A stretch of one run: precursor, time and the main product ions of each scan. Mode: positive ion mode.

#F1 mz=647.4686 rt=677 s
121.0147,1304
122.0110,1242
123.0116,1039
137.0119,1894
138.0078,2362
153.0054,1018
156.0130,794
172.0128,855
200.8527,794
226.9633,876
256.9960,1080
362.9398,835
387.1933,774
387.2442,917
392.3024,1588
406.2566,794
502.1512,815
505.3714,855
519.3550,876
528.8643,998
600.0123,896
647.4684,9999

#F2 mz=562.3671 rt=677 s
141.0899,785
158.9660,1809
173.0332,809
226.9603,881
261.1252,1357
276.1888,904
293.1417,809
301.1630,904
347.0743,809
369.8008,1095
379.1754,928
405.1336,785
427.2238,928
433.2760,928
434.7355,952
475.2957,785
515.3893,928
526.3727,833
528.3243,1000
559.4131,9999
560.4195,6547
562.3599,9521

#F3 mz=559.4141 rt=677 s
111.9901,918
142.9376,504
147.1200,533
216.0953,992
238.0918,459
267.9848,800
301.0628,548
301.2183,504
311.2242,696
331.8716,504
343.1993,622
348.3399,489
467.9823,637
471.9951,504
500.3727,444
502.2736,666
515.9226,593
549.9512,489
553.1109,518
557.2612,593
557.4000,578
559.4172,9999

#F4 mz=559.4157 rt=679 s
194.9618,170
201.1066,162
223.0671,177
225.0423,162
231.0958,177
250.2920,166
272.9141,151
280.2789,159
343.2251,199
398.0223,236
398.8049,199
406.4005,155
441.3839,155
450.7281,151
487.8921,162
488.9917,173
498.5134,162
515.3306,159
521.1482,166
549.8578,151
555.6837,155
559.4167,9999

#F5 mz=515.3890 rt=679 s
127.0912,428
166.9463,418
168.9498,477
176.1285,477
184.9556,515
195.9496,467
218.1599,447
235.0000,477
235.8429,438
242.1411,545
279.0840,428
305.1829,535
359.2837,574
365.1119,477
368.2944,438
369.2767,438
369.3264,525
390.3209,506
486.4029,535
503.2484,428
513.3731,515
515.3907,9999

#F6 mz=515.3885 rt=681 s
121.0964,314
150.9691,288
194.9422,672
196.9314,301
203.1382,346
205.1059,327
212.9497,288
215.1270,327
216.1156,314
219.1133,352
220.1220,365
221.1479,378
268.8586,307
315.8195,288
343.1475,320
350.7852,352
359.7729,467
387.2714,288
388.3885,307
459.2270,339
512.8302,339
515.3911,9999

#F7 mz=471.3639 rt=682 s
109.1065,464
120.0016,411
121.0125,674
137.0132,446
148.9385,359
163.0393,367
166.9448,1084
184.8879,411
194.9404,691
197.9942,420
205.9720,376
288.9144,341
332.8547,367
413.2984,306
423.3612,359
425.1938,332
429.3283,420
443.4223,341
457.4544,332
459.0351,341
469.3220,315
471.3653,9999

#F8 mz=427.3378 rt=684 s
99.8762,463
119.0008,655
129.9885,575
200.9881,463
219.9716,511
221.1214,671
228.0680,671
254.0975,751
294.8822,846
307.0355,575
311.2909,495
324.8640,687
359.1920,671
374.8625,703
385.1751,1198
387.2677,687
400.1774,543
411.2619,479
425.3048,735
425.4978,671
425.8140,527
427.3368,9999

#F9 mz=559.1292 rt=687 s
113.8832,573
184.9151,447
188.0406,550
219.0693,459
233.8787,482
259.1511,482
273.2201,447
296.8508,528
301.1493,573
301.2124,9999
302.2142,1296
303.2194,1020
304.3144,447
321.2296,504
399.3657,459
416.0914,504
427.2692,562
458.2853,528
483.0771,504
556.4771,539
557.3224,573
559.1334,1594

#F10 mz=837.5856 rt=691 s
108.9403,378
158.9613,420
192.9606,403
220.9262,446
226.9533,1571
227.1673,378
251.1462,326
275.0622,403
294.9540,360
323.8354,318
330.9188,343
362.9285,618
383.2870,386
441.2085,335
485.0214,369
530.3853,326
545.1266,352
561.4603,335
564.8989,378
701.4477,326
752.3149,369
837.5909,9999

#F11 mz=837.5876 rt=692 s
111.1241,637
158.9661,669
219.9068,589
226.9521,3200
252.8714,669
294.9645,637
328.1550,908
329.1400,621
352.8993,764
362.9136,2165
410.7901,573
430.9153,732
451.2696,589
471.3125,637
481.2986,605
624.3881,605
683.3487,589
721.1140,669
808.0036,732
823.7509,605
834.5079,573
837.5923,9999

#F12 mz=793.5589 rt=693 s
226.9517,645
298.8673,689
306.0913,718
318.9437,616
339.2813,1232
373.2538,601
380.3587,557
388.8560,601
416.7008,557
454.2892,557
461.2174,748
473.3758,601
477.0507,601
477.2159,601
482.2962,835
532.1057,557
569.5349,586
667.4590,557
711.6000,894
791.5192,630
792.0386,733
793.5583,9999

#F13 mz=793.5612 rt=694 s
104.0828,236
121.0966,251
129.9909,226
182.8936,210
212.9297,287
239.9721,246
252.8682,226
301.2151,415
305.1032,277
307.1648,231
316.9918,205
322.1901,231
415.0286,354
421.2019,226
423.1858,359
424.0092,246
430.9140,231
434.2505,236
466.3136,241
739.1244,241
779.5413,277
793.5629,9999

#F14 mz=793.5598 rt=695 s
106.9552,755
135.0033,857
158.9636,1102
184.8908,755
216.8861,1306
226.9484,1551
242.9503,755
318.8442,939
339.2803,796
411.1774,816
413.2950,939
430.9222,796
437.1752,837
442.7442,1041
463.1945,816
473.2762,755
490.0181,898
621.3828,898
706.2265,837
749.4355,980
790.1296,776
793.5687,9999

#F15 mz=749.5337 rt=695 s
133.0494,638
160.9597,600
166.9176,447
171.0572,626
185.8908,536
191.0989,664
226.9484,664
248.8647,511
271.9813,587
302.1277,715
348.2325,600
360.2454,549
381.2908,575
403.3212,460
419.2724,651
419.7698,638
505.9805,434
570.1525,524
589.5864,460
604.3890,549
727.7357,460
749.5377,9999

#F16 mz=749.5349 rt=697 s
177.1151,372
199.1582,317
218.1423,296
226.9498,296
299.7831,310
350.8743,351
393.4612,269
433.2554,317
444.8446,317
463.2025,269
546.9263,344
569.8576,296
599.5348,282
613.7310,282
661.8144,303
674.8577,289
704.6191,269
708.6295,275
730.8951,275
741.2357,269
747.4258,303
749.5361,9999

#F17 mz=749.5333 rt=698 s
131.8948,787
158.9635,864
237.9014,710
285.8947,768
303.2285,1094
365.6902,921
371.2413,806
391.3361,729
395.2556,998
409.1416,748
411.1610,806
413.1611,768
415.3243,902
416.2293,845
453.2967,691
550.4741,729
568.1578,787
574.1893,768
606.5237,729
746.4630,691
747.5509,768
749.5375,9999

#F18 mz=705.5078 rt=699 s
127.8485,381
128.9558,389
137.1275,325
158.9642,849
226.9481,952
238.9617,333
298.9083,420
301.2217,389
331.1649,317
342.8160,317
346.7852,294
362.9360,381
378.2768,325
415.9329,309
430.9260,349
437.1873,357
551.4925,349
685.5142,341
691.4206,309
702.4334,309
703.4888,524
705.5087,9999

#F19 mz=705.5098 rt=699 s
158.9662,381
201.1149,236
221.1330,221
226.9516,221
231.0139,216
255.0722,201
264.1861,226
298.9700,256
300.2826,221
340.3070,261
433.1969,256
441.7223,241
456.2844,216
472.7127,211
561.3841,206
570.8884,256
585.0610,231
605.6559,211
661.5065,201
662.5410,206
669.9592,251
705.5142,9999

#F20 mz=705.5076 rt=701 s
115.9784,972
137.1274,848
209.0843,865
210.9996,689
224.9765,1343
226.9555,918
249.1219,795
309.0264,778
328.8507,813
345.1043,724
350.1660,831
359.2408,689
377.2708,831
378.2906,1501
387.7729,724
415.2064,742
479.2653,760
522.7894,671
595.4720,813
672.4706,689
703.4937,848
705.5126,9999

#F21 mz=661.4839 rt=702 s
137.0086,401
145.1278,442
185.8770,335
216.9913,384
287.9240,294
289.1817,392
299.1525,401
301.2052,507
302.2276,621
305.1376,294
323.2336,327
329.2489,352
381.2787,343
432.3731,376
440.2386,352
446.2937,556
459.2782,311
614.5443,303
641.0078,360
655.3680,368
659.4505,319
661.4827,9999

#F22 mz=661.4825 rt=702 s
137.0064,285
164.9127,243
188.9534,231
199.0965,237
269.0024,255
287.1986,267
301.2097,401
307.1612,261
312.1907,358
329.2265,249
344.4099,279
381.2964,401
433.7361,279
434.7647,249
463.1812,231
465.2310,255
546.3261,255
597.9229,231
626.3688,304
658.8993,255
659.3796,291
661.4854,9999

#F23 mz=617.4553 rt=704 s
124.0469,448
184.8636,627
197.1521,538
280.8923,679
282.1880,474
284.2882,435
291.8788,627
321.9683,563
375.1284,474
414.2621,448
416.1236,525
445.3483,666
446.2517,512
458.3234,550
499.3579,538
551.3708,448
554.9190,512
614.4211,627
614.6284,756
615.4576,499
615.6749,474
617.4542,9999

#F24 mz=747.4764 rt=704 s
116.0513,691
136.1085,622
201.9174,539
208.8772,539
226.9572,567
245.2169,512
255.9982,650
256.1734,553
259.1125,567
287.1262,677
297.9009,525
345.7296,595
349.2170,539
350.1326,608
363.2811,553
382.3132,553
385.2339,9999
386.2343,2558
387.2483,608
506.8847,525
743.9688,581
745.5875,636

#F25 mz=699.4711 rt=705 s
117.0935,1169
158.9663,963
172.0084,1055
185.8906,1032
193.0959,1124
226.9497,1582
226.9872,986
300.2828,963
311.2922,1261
337.1035,1147
339.2780,1743
355.0620,963
362.1591,1009
388.1651,1032
392.2184,1124
604.3492,1032
630.4146,1055
639.4921,1055
665.3979,1078
692.9651,1238
697.5466,1238
699.4741,9999

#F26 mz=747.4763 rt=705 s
128.9581,929
134.9970,693
139.1345,567
158.9585,709
200.9543,1008
216.9329,646
226.9456,1496
235.7665,567
243.0805,583
268.8555,756
285.8846,646
287.1295,787
288.1336,598
385.0580,693
385.2324,9999
386.2369,2944
388.2907,693
390.3210,630
404.3369,598
691.4258,567
712.6830,882
744.0451,598

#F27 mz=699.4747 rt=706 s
120.9673,723
121.0089,856
158.9597,703
162.9962,742
184.8880,723
226.9494,1350
263.0327,798
280.1557,760
301.2045,684
311.2791,779
317.2042,703
321.1083,779
332.2198,742
339.2581,798
371.2068,723
391.3007,684
427.2105,742
461.0888,1083
696.0915,950
696.4119,1045
696.9477,760
699.4761,9999

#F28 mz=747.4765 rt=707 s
133.0885,568
139.8398,568
200.8754,749
200.9460,583
227.9570,568
237.8003,929
240.9536,596
265.8325,735
287.1262,2136
287.6948,790
309.1668,679
322.0294,568
351.7848,666
357.1470,804
377.8553,624
385.1794,943
385.2340,9999
386.2390,3508
388.2401,1151
391.2577,638
415.3044,707
707.9996,624

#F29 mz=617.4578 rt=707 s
107.9641,795
157.0871,753
164.9230,732
167.0076,857
185.8827,753
189.0507,1025
194.9897,920
210.9912,962
242.1073,795
289.1787,795
299.8699,774
322.8084,795
335.1504,983
357.1432,1046
359.2149,774
372.3354,941
468.2755,1046
479.2530,795
531.1191,1067
593.4348,920
614.4159,753
617.4582,9999

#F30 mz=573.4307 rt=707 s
156.0735,412
158.9561,486
246.0750,391
291.2232,644
299.1151,475
301.1969,422
319.8722,454
331.0421,549
343.2476,539
375.7227,422
380.1530,443
385.2282,560
413.4164,507
419.3051,412
469.6634,454
500.0170,486
508.3651,539
534.1554,422
538.4650,422
540.1844,464
542.3561,454
573.4327,9999

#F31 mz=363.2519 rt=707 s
121.0265,1301
138.0124,1205
148.9023,1084
149.0228,9999
150.0323,1398
208.1072,699
234.1011,530
244.1027,651
277.1724,892
330.1518,771
336.1458,723
361.2503,964

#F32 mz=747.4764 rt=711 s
97.0639,265
158.9691,272
187.0758,253
189.0139,253
202.9825,272
226.8825,265
235.0884,291
269.1229,246
269.2115,240
275.1085,278
287.1202,356
328.7934,291
335.2451,298
335.8174,265
379.4044,298
385.2336,9999
386.2358,3718
387.2363,1062
403.2533,265
449.3647,304
573.2314,298
744.9905,298

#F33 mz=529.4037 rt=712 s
129.9909,559
158.9661,678
178.9955,864
195.1037,525
215.0901,559
235.9745,475
311.2981,373
339.6983,779
404.4372,390
455.2993,492
459.3513,661
461.3028,610
462.2822,390
463.1844,627
463.2041,661
464.1756,525
504.4862,576
508.4817,644
509.9953,881
512.0829,373
527.3485,1152
529.4015,9999

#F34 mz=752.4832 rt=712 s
133.0815,957
134.0868,1100
158.9583,981
200.9454,981
221.0860,1028
226.9556,1483
248.8961,981
266.1797,1578
383.2365,1196
384.6521,933
385.2301,1627
386.2407,2081
387.2307,1268
397.2923,981
409.2103,957
443.3181,957
461.2857,957
617.0294,1148
711.8919,1028
750.4822,1077
750.5195,3061
752.4866,9999

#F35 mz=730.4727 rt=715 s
133.0768,775
151.0347,638
195.0645,562
210.9793,669
226.9521,1231
336.3424,593
343.2176,562
364.2451,562
365.1383,562
365.2486,669
367.1263,577
367.3284,866
371.1644,608
403.3247,577
404.8971,699
425.1609,593
462.2046,577
698.9506,684
699.3295,669
699.4979,699
728.4865,1748
730.4794,9999

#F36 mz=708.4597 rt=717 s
132.0044,323
158.9633,323
172.8185,423
177.1123,308
226.9605,387
267.0048,416
268.9942,430
301.2053,287
327.0016,387
332.2956,316
333.3123,308
351.1610,323
353.1667,394
367.3016,301
385.2255,280
433.2756,287
445.1464,358
560.4979,394
683.4619,473
705.4374,337
706.5146,480
708.4611,9999

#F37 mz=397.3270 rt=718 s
99.9139,929
102.0480,929
143.0898,904
172.9782,1005
175.0181,1332
192.0050,628
195.0673,578
292.1407,678
323.1908,729
347.0112,804
397.3265,9999

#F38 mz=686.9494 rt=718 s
119.9929,685
131.0822,699
137.0063,656
147.0741,613
177.1129,642
230.1346,613
237.0885,670
265.9685,699
266.9984,613
353.2847,841
354.2833,1597
356.2899,685
357.7620,670
376.9346,613
483.2518,727
496.3071,656
521.2844,613
599.6075,670
646.3554,756
680.2038,855
681.7308,941
686.9507,9999

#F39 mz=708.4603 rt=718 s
135.0031,1002
144.0748,1142
158.9547,1305
193.0461,862
205.0461,933
209.0843,862
226.9392,1235
243.9438,1328
284.8422,1002
314.2969,909
331.3097,1399
332.2958,1095
377.2632,1072
386.2382,1002
407.2113,933
464.3167,1025
545.4097,1352
598.6917,1095
670.9440,979
705.7075,1095
706.7706,1072
708.4611,9999

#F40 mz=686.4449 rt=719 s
97.1011,256
114.9818,261
133.0861,289
147.0815,244
158.9606,250
163.9478,272
195.9998,300
226.9461,272
239.9103,244
254.9868,250
281.0093,244
291.1178,311
353.2777,472
504.9065,250
505.1972,283
565.9874,256
570.3948,333
619.3948,328
620.5742,333
659.9982,256
684.8998,250
686.4485,9999

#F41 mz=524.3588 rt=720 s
127.9971,1714
141.0451,1393
145.0153,1178
182.8962,1714
184.8908,1821
229.1425,1964
234.9636,1465
238.9618,1214
252.8840,1929
260.2834,1107
270.3327,1750
291.1857,1465
338.3497,1322
344.0333,1608
367.1687,1071
370.2451,1250
381.3170,1428
386.2502,1036
390.8876,2036
437.3166,1608
489.3221,1821
524.3572,9999

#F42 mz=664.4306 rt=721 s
121.0118,381
125.0955,233
132.9852,265
137.0130,238
153.0031,276
158.9611,387
199.1022,238
200.9629,276
219.1254,233
284.8930,260
311.2947,254
334.3275,313
373.2847,249
461.2217,281
463.2115,254
529.3838,244
622.2267,238
622.4551,302
641.8757,238
660.6992,307
662.4242,466
664.4363,9999

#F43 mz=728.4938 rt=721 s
184.8913,763
189.0191,873
197.0825,673
226.9515,818
237.1041,836
252.8810,727
279.2007,691
319.9113,873
320.8552,673
331.2195,836
384.8865,691
385.2419,891
399.2456,745
511.3718,763
539.2181,818
657.3117,709
664.4301,691
664.9368,1000
703.4526,691
708.4499,745
726.4847,727
728.4940,9999

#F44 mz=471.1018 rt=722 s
105.0576,762
111.1010,882
116.0535,6274
116.1415,1102
117.0527,2946
121.0133,1002
128.1412,1924
144.9315,1042
148.8318,942
154.0042,1002
172.1156,9999
174.1084,1683
175.9675,842
178.1311,982
178.8012,821
192.0603,902
212.9558,902
240.9597,782
303.0589,902
371.2914,922
425.3584,821
437.3208,882

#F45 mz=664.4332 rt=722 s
108.9549,290
121.0116,579
123.0117,332
129.9931,374
144.0797,431
158.9711,424
164.9128,346
172.1152,360
181.9983,332
311.3007,339
385.1988,290
463.1941,311
463.7297,325
473.1125,282
521.1258,282
522.5125,367
551.4835,311
566.8211,360
574.5187,325
632.4407,282
662.4866,268
664.4363,9999

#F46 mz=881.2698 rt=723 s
116.0528,1398
129.0192,1642
135.0033,1459
158.9704,2401
172.1158,4892
200.9524,1459
226.9515,2917
258.7924,1489
268.0255,1946
336.8467,1581
365.1083,1459
396.8719,1398
471.1056,9999
472.1120,2309
473.1033,7201
474.1161,1520
474.1512,1489
476.1398,1550
566.9017,1489
820.6404,1459
833.5880,1398
879.6025,1550

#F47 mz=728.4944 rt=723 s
128.9514,1221
226.9406,1366
231.0657,952
252.8745,1118
265.9687,994
289.0263,828
319.8898,745
353.2420,1077
354.3042,870
355.2686,807
385.1831,828
388.8453,890
400.2692,807
440.2893,1014
565.1307,787
589.3640,745
643.4446,931
664.4064,931
665.9583,911
685.4277,849
726.4672,849
728.4933,9999

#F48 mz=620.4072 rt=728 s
129.9931,540
137.1275,654
145.9684,711
158.9635,597
219.0045,540
252.8776,540
328.6598,555
410.3141,726
410.7697,569
432.2866,569
463.2840,654
492.3381,555
499.3716,768
534.3759,868
583.8925,612
585.3988,569
593.4344,626
601.4565,668
617.4038,796
617.4716,882
618.3747,569
620.4090,9999

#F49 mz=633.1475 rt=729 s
158.9629,5478
159.9663,1047
225.0424,1166
226.0347,1881
226.9489,3381
227.9569,1166
234.0765,1119
286.9996,1214
304.8493,1047
309.9054,1119
342.0095,1047
355.0735,1523
433.9931,1119
527.5150,1238
565.1352,1476
594.9286,1119
597.8351,1119
598.3967,9999
598.8950,6308
599.3979,3857
599.9068,2237
633.1469,7143

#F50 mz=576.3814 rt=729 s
109.9856,380
177.1178,311
190.0904,440
211.0980,294
238.9402,354
240.1230,294
257.1428,302
268.2684,518
307.0565,397
334.1852,294
407.2517,380
421.2225,328
453.5044,328
477.3330,432
510.3457,458
519.7498,553
529.3954,363
560.4466,294
563.8017,302
573.4244,587
574.3568,311
576.3833,9999

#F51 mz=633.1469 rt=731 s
119.0247,366
158.9631,703
225.0387,661
226.9502,1224
267.0036,401
268.0026,352
282.0566,366
299.0602,795
302.0641,598
343.0114,872
356.0738,668
357.0671,471
358.0839,366
359.0789,415
372.1124,359
545.4046,345
559.1705,373
598.3842,1041
599.9024,359
629.2839,380
630.2742,520
633.1490,9999

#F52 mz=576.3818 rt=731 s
127.1496,207
158.9667,156
198.9617,167
222.1348,196
320.6519,160
334.2035,196
371.1614,174
374.9782,141
477.2852,141
516.8137,145
520.2264,149
530.7518,181
538.0167,149
540.3598,170
557.3788,149
569.3256,163
570.1426,196
573.4236,145
573.9973,185
574.3297,156
574.6729,163
576.3826,9999

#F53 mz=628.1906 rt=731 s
149.0424,3091
207.0331,3733
223.0641,5493
224.0655,5107
225.0419,5707
226.0432,3862
267.0003,7250
267.9979,6137
268.9802,4548
281.0472,9013
282.0439,3047
283.0461,3733
285.0081,7641
297.0725,3005
299.0590,8539
301.0663,3132
355.0682,9999
357.0709,6264
359.0262,5278
373.0796,3261
429.0793,3776
598.8998,3776

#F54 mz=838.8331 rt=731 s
158.9649,4438
226.9516,9999
227.9522,1096
228.9556,829
293.9465,1096
294.9267,909
295.9325,936
311.3015,1498
354.8935,989
358.8865,1604
363.9575,1471
421.8845,1042
430.0011,909
430.6617,829
430.9146,3022
453.3307,936
594.1473,1150
623.2841,909
629.2736,1069
809.0217,829
835.6577,1177
836.0604,856

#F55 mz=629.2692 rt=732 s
119.0486,551
140.8135,619
142.9424,596
146.1223,607
147.0332,596
204.9522,607
209.0135,855
223.0605,832
225.0418,1012
225.0842,585
226.0452,956
266.9994,922
269.2408,731
283.0399,596
285.0083,889
299.0594,1721
301.0566,1012
355.0706,2070
356.0783,754
357.0688,652
548.4122,596
629.2703,9999

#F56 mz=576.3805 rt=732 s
162.0955,440
177.1092,469
196.0249,384
226.9466,450
228.9587,309
229.0069,450
240.9534,412
322.1864,431
340.1496,366
345.3599,309
371.1566,375
371.2722,375
397.3002,309
413.2729,366
488.4024,366
501.2904,347
511.4525,759
513.3628,394
534.3575,403
541.3459,375
573.4181,347
576.3840,9999

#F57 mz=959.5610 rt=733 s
129.9863,254
226.9527,317
263.3105,217
265.9655,317
317.0625,249
362.9270,296
396.0871,249
420.4264,233
438.1952,217
471.2389,211
482.1852,211
492.5148,243
515.1185,222
573.7985,270
607.2988,296
615.8137,259
629.1863,275
629.2710,9999
630.2741,3305
631.2756,1369
633.3218,233
925.6051,238

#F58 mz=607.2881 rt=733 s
158.9661,801
431.1952,1201
433.2242,845
434.2522,1390
445.2389,1001
447.2190,734
460.2266,3403
461.2308,1769
462.2421,756
487.2487,1023
489.2317,901
491.2439,890
505.2263,2646
505.2781,1357
519.2502,779
534.2611,734
547.2698,7963
548.2728,2746
549.2607,812
579.2905,879
604.3129,1023
607.2917,9999

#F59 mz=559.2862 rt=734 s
142.9378,975
160.9573,1146
177.1073,1268
228.1374,1171
317.2612,951
372.2472,951
395.3312,903
435.3063,1537
440.3444,1171
455.3226,1268
479.3282,903
497.3770,975
500.3821,927
513.6157,1073
520.2813,878
554.1277,1293
555.3694,1073
555.8652,975
556.3789,878
557.2759,1097
557.3135,1488
559.2908,9999

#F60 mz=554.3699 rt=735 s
161.0710,423
264.9378,354
313.1554,324
335.1798,334
356.0723,393
381.3339,344
393.2250,354
426.9942,541
463.2460,452
515.4263,334
535.9420,413
542.2592,403
552.6251,315
552.8684,462
554.3718,9999

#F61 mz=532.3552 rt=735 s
142.0635,746
158.9624,560
171.0651,480
192.9829,573
195.9443,480
212.9938,507
241.8567,613
254.9330,600
329.2460,1506
337.2746,560
340.3006,453
377.1672,533
392.3611,493
422.2531,906
463.1839,533
501.4426,547
511.6647,507
527.6301,826
529.4069,480
530.4163,520
530.5509,493
532.3582,9999

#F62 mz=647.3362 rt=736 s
121.0140,1131
122.0183,547
123.0116,447
137.0082,1077
138.0022,438
142.9376,702
152.9993,502
155.0189,684
155.9965,447
239.0851,493
240.0864,511
269.0909,465
283.1140,684
330.2678,484
393.3057,593
455.3252,456
457.4001,447
459.0958,429
527.3864,3933
528.4018,693
645.3855,475
647.3402,9999

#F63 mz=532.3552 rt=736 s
108.0904,791
133.0909,556
158.9626,853
212.0335,779
215.1196,630
285.1251,457
329.2387,1014
330.2570,519
363.8018,470
391.2266,433
391.2620,519
397.2372,433
405.2065,556
416.2585,544
463.1950,445
465.9789,494
469.3749,630
488.2316,433
489.2172,606
529.3850,457
530.3631,581
532.3569,9999

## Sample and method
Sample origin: Psychotria acuminata
Mass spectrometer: impact
Study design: Leaf extracts of several Rubiaceae species (Psychotria, Palicourea, Coussarea) were profiled by LC-MS for metabolite comparison across species. Samples were run at different dilutions with several biological replicates per species.
Preparation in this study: Plant extracts analysed at 10x, 20x or 100x dilution by LC-MS/MS on a Bruker impact QTOF.
Sample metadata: material: plant extract; dose: 100x dilution
Title: Psychotria Plant Extracts
